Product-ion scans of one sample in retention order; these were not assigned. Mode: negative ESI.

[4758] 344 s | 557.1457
118.0484 (28), 185.0927 (9), 215.0575 (9), 259.0915 (100), 275.0561 (9), 406.1608 (19), 406.1806 (28), 416.0925 (9), 428.1567 (9), 469.2323 (9)

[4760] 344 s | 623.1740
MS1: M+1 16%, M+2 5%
118.0484 (6), 134.0462 (9), 211.0010 (5), 259.0915 (100), 328.0414 (8), 400.1205 (5), 400.1289 (5), 437.0441 (5), 437.0587 (6), 572.1074 (43)

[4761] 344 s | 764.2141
118.0484 (9), 200.0436 (4), 259.0892 (100), 341.1024 (4), 400.1205 (4), 400.1373 (9), 437.0587 (4), 482.1248 (9), 541.1635 (7), 563.1589 (4), 572.1040 (9), 623.1825 (4)

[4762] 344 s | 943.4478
259.0802 (22), 260.0831 (4), 400.1289 (4), 541.1863 (9), 572.0805 (4), 572.1107 (13), 661.1249 (4), 682.1652 (4), 704.1725 (9), 786.1956 (9), 802.1654 (4), 881.1957 (4), 913.4150 (4), 913.4575 (4), 914.4430 (4), 940.4728 (4), 943.4528 (100)

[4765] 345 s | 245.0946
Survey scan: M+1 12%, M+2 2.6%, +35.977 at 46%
42.9999 (7), 72.0094 (4), 72.0273 (7), 78.9576 (23), 100.0212 (100), 144.0473 (56), 152.9972 (8), 171.0016 (9)

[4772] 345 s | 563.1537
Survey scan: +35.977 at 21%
74.0193 (6), 118.0484 (23), 162.0253 (6), 215.0575 (12), 235.0723 (6), 258.2779 (6), 259.0598 (6), 259.0892 (100), 281.0730 (6), 378.0793 (17), 406.1778 (23), 422.0987 (12), 422.1189 (12), 438.1228 (6), 438.1434 (12)

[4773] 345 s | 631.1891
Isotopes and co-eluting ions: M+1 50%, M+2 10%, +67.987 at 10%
59.0136 (20), 113.0193 (40), 143.0339 (40), 149.0430 (20), 157.0349 (40), 161.0431 (80), 169.0266 (20), 175.0382 (40), 186.0402 (20), 187.0439 (80), 259.0892 (80), 259.1028 (20), 319.0840 (20), 337.0866 (100), 338.0883 (20), 409.1027 (20), 463.1101 (60), 463.1282 (60), 469.1410 (40), 481.1319 (40), 511.3181 (20)

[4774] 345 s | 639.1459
118.0499 (8), 161.0502 (16), 169.0375 (8), 187.0400 (8), 259.0689 (8), 259.0938 (100), 275.0491 (8), 337.0763 (8), 358.4027 (8), 369.1762 (16), 369.1924 (16), 400.1317 (8), 422.1132 (8), 438.0934 (16), 438.1051 (8), 481.1165 (8), 522.2455 (8), 522.2680 (16), 631.1705 (32), 631.2164 (16), 637.3101 (8), 637.3491 (16)

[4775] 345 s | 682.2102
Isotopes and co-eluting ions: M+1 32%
118.0515 (7), 259.0870 (100), 400.1317 (20), 541.1765 (4), 639.3372 (37)

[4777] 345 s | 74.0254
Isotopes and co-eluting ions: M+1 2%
74.0253 (100)

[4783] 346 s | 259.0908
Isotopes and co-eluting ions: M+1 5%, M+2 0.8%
74.0241 (100), 118.0499 (89)

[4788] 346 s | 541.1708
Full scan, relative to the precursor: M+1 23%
74.0253 (11), 113.0223 (15), 118.0515 (100), 259.0870 (49)

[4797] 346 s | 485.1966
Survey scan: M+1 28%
113.0238 (5), 131.0840 (9), 173.0935 (100)

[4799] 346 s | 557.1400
118.0515 (13), 173.0898 (6), 210.9990 (6), 245.0428 (100), 259.0916 (40), 438.1993 (6), 549.0634 (6), 549.0831 (13)

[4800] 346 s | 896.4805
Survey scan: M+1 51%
152.9903 (1), 245.0450 (4), 259.0870 (3), 866.4589 (1), 893.6403 (1), 893.6740 (1), 896.4695 (100)

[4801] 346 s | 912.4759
824.3726 (4), 896.4779 (69), 897.4669 (10), 912.4769 (100)

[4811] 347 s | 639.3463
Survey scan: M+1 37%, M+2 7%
134.0431 (4), 259.0917 (1), 328.0493 (2), 346.0513 (1), 346.0643 (1), 369.1927 (2), 460.0765 (1), 595.1423 (11), 596.1300 (1), 637.3214 (1), 639.3484 (100)

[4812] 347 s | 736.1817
369.1793 (4), 460.0826 (4), 595.1492 (35), 596.1300 (4), 639.3449 (100), 640.3543 (7)

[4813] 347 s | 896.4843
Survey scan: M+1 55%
259.0872 (1), 595.1286 (1), 595.1526 (1), 596.1403 (1), 639.3413 (3), 640.3650 (1), 866.4595 (1), 866.5050 (1), 878.4624 (1), 893.6703 (1), 894.6326 (1), 896.4785 (100)

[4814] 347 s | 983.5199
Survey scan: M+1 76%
639.3378 (4), 896.4996 (86), 897.4423 (6), 897.4759 (17), 897.5264 (4), 980.4036 (4), 983.5123 (100)

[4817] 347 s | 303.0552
71.0126 (50), 74.0194 (50), 74.0290 (50), 144.0626 (50), 152.9869 (50), 171.0073 (100), 213.0185 (50), 245.0408 (50)

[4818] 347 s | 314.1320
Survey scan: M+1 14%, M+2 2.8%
74.0242 (42), 78.9589 (6), 99.0079 (8), 110.9836 (5), 118.0516 (56), 131.0809 (26), 173.0973 (100), 182.0544 (5)

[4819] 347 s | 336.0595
74.0230 (19), 78.9589 (29), 101.0202 (10), 110.0383 (38), 110.9807 (48), 118.0500 (48), 131.0809 (38), 152.9973 (19), 173.0899 (100), 173.1103 (19), 182.0544 (10), 195.0767 (29)

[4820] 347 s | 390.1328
74.0230 (33), 88.0397 (100), 110.9807 (33), 128.0373 (100), 152.9939 (33), 155.0831 (67), 173.0936 (67), 190.0520 (33), 195.0806 (33), 199.0731 (100), 241.0583 (67), 241.0670 (67), 257.0962 (33)

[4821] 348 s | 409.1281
74.0266 (75), 118.0485 (100), 127.0487 (75), 127.0582 (25), 155.0831 (25), 215.0536 (25), 224.0601 (25), 245.0364 (50), 259.0171 (25), 259.0827 (50), 268.0934 (100), 303.0465 (50)

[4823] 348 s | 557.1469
118.0485 (11), 152.9956 (7), 245.0430 (100), 259.0895 (9)

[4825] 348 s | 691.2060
118.0455 (16), 118.0531 (16), 185.0107 (16), 245.0364 (16), 259.0917 (100), 268.0865 (16), 400.1152 (16), 400.1349 (31), 409.1201 (16), 539.0609 (16)

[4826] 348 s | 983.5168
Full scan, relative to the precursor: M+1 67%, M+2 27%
259.0850 (3), 922.0015 (1), 924.1147 (1), 940.0601 (1), 953.4760 (1), 980.3684 (1), 980.4256 (3), 983.5167 (100)

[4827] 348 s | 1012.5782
559.3712 (6), 714.1827 (6), 893.1328 (6), 916.5015 (6), 951.1041 (6), 952.4392 (12), 983.5123 (49), 984.4908 (12), 984.5260 (12), 984.5701 (6), 990.0714 (6), 990.5312 (12), 990.5534 (18), 990.5932 (6), 991.0178 (12), 991.0665 (12), 1012.5741 (100)

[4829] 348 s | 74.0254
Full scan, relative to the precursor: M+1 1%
74.0277 (100)

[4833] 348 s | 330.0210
74.0229 (25), 78.9588 (25), 100.0170 (8), 118.0499 (16), 127.0549 (33), 131.0791 (8), 145.0558 (8), 152.9954 (100), 171.0052 (41), 173.0805 (8), 173.0952 (8), 244.2756 (8), 245.0427 (100)

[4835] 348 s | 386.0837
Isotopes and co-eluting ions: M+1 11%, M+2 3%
78.9588 (8), 152.9971 (45), 171.0070 (15), 245.0427 (100)

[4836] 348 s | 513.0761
152.9954 (22), 171.0052 (9), 245.0449 (100), 513.0701 (5)

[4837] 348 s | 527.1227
152.9954 (4), 171.0126 (4), 245.0383 (100), 259.0846 (8), 386.0632 (8), 386.0826 (14)

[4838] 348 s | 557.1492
245.0427 (100), 259.0891 (23)

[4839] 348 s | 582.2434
113.0357 (7), 152.9954 (15), 221.0789 (7), 245.0405 (100), 259.0869 (22), 299.1523 (7), 301.0801 (22), 318.1082 (7), 345.1157 (7), 386.0826 (7), 418.1643 (30), 418.1787 (22), 448.1676 (7), 462.1881 (15), 462.2002 (15), 478.2050 (7), 481.1748 (7), 481.2087 (15), 520.2082 (7), 538.1993 (15), 538.2253 (15), 582.2410 (92)

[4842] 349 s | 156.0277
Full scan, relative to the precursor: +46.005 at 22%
59.0179 (22), 74.0265 (100), 94.0466 (5)

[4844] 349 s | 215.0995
74.0253 (100), 118.0514 (25)

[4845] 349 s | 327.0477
74.0265 (6), 78.9600 (5), 80.9679 (8), 118.0483 (8), 152.9936 (12), 171.0034 (5), 207.0456 (100), 245.0427 (12)

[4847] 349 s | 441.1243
78.9575 (8), 152.9971 (25), 171.0052 (10), 244.2866 (6), 245.0427 (100)

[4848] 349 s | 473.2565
74.0265 (20), 129.0679 (20), 145.0643 (40), 153.0006 (40), 170.9997 (20), 223.1059 (20), 245.0383 (80), 245.0559 (80), 254.1439 (20), 298.1445 (60), 314.1360 (20), 341.2372 (20), 354.0955 (20), 367.2240 (20), 411.2083 (40), 429.1660 (20), 429.2271 (100), 455.2513 (40)

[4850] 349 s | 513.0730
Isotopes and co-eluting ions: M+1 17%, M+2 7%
118.0483 (7), 152.9936 (7), 179.0540 (5), 245.0427 (100), 501.2041 (7)

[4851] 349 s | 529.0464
118.0483 (9), 152.9884 (9), 179.0540 (5), 203.0236 (5), 245.0405 (100), 246.0379 (5), 290.0768 (5), 385.0451 (9), 388.0702 (5), 469.1865 (5), 499.2776 (5)

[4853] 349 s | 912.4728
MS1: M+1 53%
245.0339 (2), 259.0823 (2), 386.0826 (7), 386.1019 (5), 506.7622 (2), 824.3640 (2), 868.3909 (2), 909.5923 (2), 912.4720 (100)

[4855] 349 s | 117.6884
56.0173 (11), 74.0290 (100)

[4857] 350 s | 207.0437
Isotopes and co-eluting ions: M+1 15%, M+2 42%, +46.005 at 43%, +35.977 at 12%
83.0625 (56), 105.9368 (19), 131.0825 (100), 136.0499 (19)

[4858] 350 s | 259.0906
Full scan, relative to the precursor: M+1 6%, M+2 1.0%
74.0242 (100), 118.0500 (86)

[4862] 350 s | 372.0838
71.0114 (25), 74.0230 (25), 78.9589 (25), 88.0424 (75), 117.0400 (25), 118.0516 (100), 118.0623 (25), 159.0771 (50), 162.0434 (25), 165.1092 (25), 170.9999 (50), 171.0312 (25), 205.0531 (25), 239.0989 (25), 253.0210 (50), 253.0366 (50), 259.0804 (25), 285.0283 (25)

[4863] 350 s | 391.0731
74.0206 (50), 78.9202 (50), 123.0499 (50), 130.0597 (50), 164.0439 (50), 169.0706 (100), 176.0455 (100), 178.0985 (50), 180.0654 (50), 187.0345 (50), 192.0856 (50), 204.0704 (50), 205.0732 (100), 213.0144 (50), 218.0518 (100), 224.0664 (50), 293.0836 (100), 293.0957 (50), 299.0919 (50), 305.0777 (100), 305.0875 (50), 345.0744 (50)

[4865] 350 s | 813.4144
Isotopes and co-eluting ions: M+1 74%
89.0273 (2), 101.0230 (2), 118.0516 (15), 119.0383 (4), 161.0468 (2), 179.0580 (6), 501.2205 (6), 501.2394 (2), 672.1398 (2), 795.3713 (2), 795.4229 (2), 810.8693 (2), 813.4161 (100)

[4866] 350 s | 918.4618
259.0940 (18), 813.3320 (9), 813.4041 (100), 814.3822 (9), 814.4384 (18), 858.1577 (9), 888.3855 (9), 888.4399 (45), 888.4944 (9), 888.5321 (18), 889.4622 (18), 889.4748 (9), 900.4292 (9), 900.4756 (9)

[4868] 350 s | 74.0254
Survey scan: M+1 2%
58.0108 (40), 74.0266 (100)

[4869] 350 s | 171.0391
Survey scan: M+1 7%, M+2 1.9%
74.0242 (100), 78.9614 (4)

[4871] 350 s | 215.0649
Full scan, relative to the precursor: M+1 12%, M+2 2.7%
74.0242 (100), 118.0516 (29)

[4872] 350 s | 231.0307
42.0006 (5), 59.0158 (5), 74.0266 (100), 78.9602 (26), 118.0485 (23), 120.9686 (5), 138.9796 (14), 152.9991 (23), 171.0734 (9), 173.0844 (5)

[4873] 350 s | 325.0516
74.0085 (100), 74.0290 (67), 86.0263 (100), 118.0470 (100), 120.0123 (33), 130.0325 (33), 151.9892 (33), 152.9991 (33), 174.0248 (33)

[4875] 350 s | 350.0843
74.0218 (67), 82.0641 (33), 108.0311 (33), 118.0500 (67), 120.0123 (100), 123.0561 (33), 127.0503 (67), 136.0564 (33), 151.0863 (67), 154.0646 (67), 171.0348 (33), 178.0966 (33), 190.9694 (33), 193.0254 (33), 195.0767 (100), 207.1227 (33), 231.0269 (67)

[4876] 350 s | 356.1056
74.0266 (12), 118.0500 (100), 171.0330 (5), 171.0771 (7), 215.0598 (5), 259.0963 (7)

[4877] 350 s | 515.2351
100.0424 (11), 101.0286 (6), 114.0585 (17), 118.0546 (28), 119.0368 (17), 134.0414 (6), 142.0409 (6), 160.0587 (6), 171.0716 (6), 179.0524 (6), 215.0639 (6), 220.0733 (6), 294.1382 (6), 480.2574 (6), 515.2374 (100)

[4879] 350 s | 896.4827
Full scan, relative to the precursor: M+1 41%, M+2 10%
896.4786 (100)

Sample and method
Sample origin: Homo sapiens
Mass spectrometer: ABI Sciex 6600 TripleTOF
Study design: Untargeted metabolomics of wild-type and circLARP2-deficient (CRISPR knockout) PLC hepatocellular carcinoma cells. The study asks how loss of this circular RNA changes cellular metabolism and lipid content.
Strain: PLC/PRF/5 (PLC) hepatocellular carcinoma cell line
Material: Cultured cells
Genotype: wild type
This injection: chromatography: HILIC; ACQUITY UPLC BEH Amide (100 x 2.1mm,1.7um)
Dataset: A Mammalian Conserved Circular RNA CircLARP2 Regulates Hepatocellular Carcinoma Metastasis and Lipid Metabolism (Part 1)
